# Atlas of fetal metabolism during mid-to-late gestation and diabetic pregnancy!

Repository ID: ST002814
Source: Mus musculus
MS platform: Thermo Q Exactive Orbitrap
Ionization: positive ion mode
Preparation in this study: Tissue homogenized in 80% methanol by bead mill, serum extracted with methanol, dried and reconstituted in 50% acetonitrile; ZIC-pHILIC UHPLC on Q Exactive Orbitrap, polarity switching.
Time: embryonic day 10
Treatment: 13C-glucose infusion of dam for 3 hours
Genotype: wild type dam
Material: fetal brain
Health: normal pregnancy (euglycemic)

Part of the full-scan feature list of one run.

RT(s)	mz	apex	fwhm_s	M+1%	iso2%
1191	212.138	1.1e4	36	-	-
1191	189.123	4.2e3	156	-	-
1195	259.962	5.8e3	265	-	-
1195	212.069	5.4e3	39	-	-
1195	191.027	3.4e3	29	-	-
1199	166.064	1.7e4	325	-	-
1199	112.076	3.5e3	14	-	-
1202	203.006	1.0e4	275	-	-
1202	104.099	3.7e3	25	-	-
1202	161.092	3.6e3	53	-	-
1202	223.050	3.5e3	25	-	-
1202	298.921	3.3e3	36	-	-
1206	145.019	2.1e4	343	-	-
1206	313.983	4.4e3	106	-	-
1206	172.169	4.3e3	33	-	-
1209	72.081	1.3e4	272	-	-
1209	201.973	5.7e3	265	-	-
1209	220.177	4.1e3	43	-	-
1209	150.026	4.1e3	46	-	-
1209	91.054	3.8e3	18	-	-
1209	198.123	3.5e3	22	-	-
1217	218.984	9.0e3	272	-	-
1217	200.951	4.4e3	132	-	-
1217	340.028	3.8e3	61	-	-
1220	273.959	6.0e4	289	-	-
1220	257.967	8.2e3	272	-	-
1220	360.901	5.9e3	240	-	-
1220	432.886	4.0e3	170	-	-
1220	232.118	3.8e3	25	-	-
1220	129.066	3.6e3	29	-	-
1220	175.990	3.5e3	52	-	-
1220	143.011	3.3e3	39	-	-
1224	212.051	8.4e3	25	-	-
1224	258.928	4.5e3	163	-	-
1224	177.086	4.1e3	18	-	-
1224	352.919	3.8e3	64	-	-
1224	471.883	3.3e3	31	-	-
1227	212.131	2.8e4	29	-	-
1227	463.146	4.0e3	123	-	-
1227	204.160	3.5e3	49	-	-
1231	260.997	1.0e4	265	-	-
1231	313.954	5.2e3	205	-	-
1231	240.170	4.5e3	35	-	-
1231	415.915	4.3e3	212	-	-
1231	225.020	3.5e3	53	-	-
1234	120.024	1.6e4	319	-	-
1234	212.115	9.4e3	118	-	-
1234	294.025	8.3e3	279	-	-
1234	282.925	7.2e3	272	-	-
1234	352.937	4.4e3	254	-	-
1234	113.071	3.8e3	67	-	-
1234	236.112	3.5e3	35	-	-
1234	91.054	3.4e3	38	-	-
1238	89.108	5.5e4	244	-	-
1238	251.978	2.5e4	289	-	-
1238	216.048	1.4e4	286	-	-
1238	133.097	8.5e3	279	-	-
1238	206.102	5.0e3	84	-	-
1238	84.081	3.9e3	67	-	-
1241	195.983	3.7e4	286	-	-
1241	142.005	2.2e4	287	-	-
1241	222.946	8.1e3	279	-	-
1241	198.112	4.6e3	74	-	-
1241	87.045	3.6e3	60	-	-
1245	212.061	4.6e4	38	-	-
1245	233.967	2.1e4	282	-	-
1245	155.990	7.9e3	276	-	-
1245	140.021	6.8e3	290	-	-
1245	251.993	5.5e3	243	-	-
1245	331.943	4.7e3	222	-	-
1245	355.946	4.6e3	205	-	-
1245	149.060	4.5e3	146	-	-
1245	331.001	3.2e3	24	-	-
1248	119.040	1.3e5	315	-	-
1248	212.175	4.7e4	67	-	-
1248	274.959	8.0e3	279	-	-
1248	271.143	6.0e3	28	-	-
1248	198.123	4.4e3	66	-	-
1248	150.027	4.3e3	38	-	-
1252	212.138	1.1e4	31	-	-
1252	419.892	4.9e3	196	-	-
1255	102.013	7.1e3	312	-	-
1255	308.999	3.9e3	21	-	-
1258	341.937	6.2e3	240	-	-
1258	275.977	6.0e3	262	-	-
1258	143.070	5.3e3	150	-	-
1258	121.973	4.8e3	230	-	-
1258	215.157	4.0e3	52	-	-
1258	159.102	3.9e3	52	-	-
1258	177.086	3.8e3	17	-	-
1258	174.947	3.6e3	60	-	-
1262	212.012	3.9e4	24	-	-
1262	84.045	4.6e3	243	-	-
1265	263.960	6.6e3	208	-	-
1265	111.081	4.2e3	154	-	-
1265	204.159	3.7e3	28	-	-
1269	277.969	4.8e3	133	-	-
1269	123.117	4.6e3	130	-	-
1273	188.175	2.3e4	115	-	-
1273	274.943	1.9e4	293	-	-
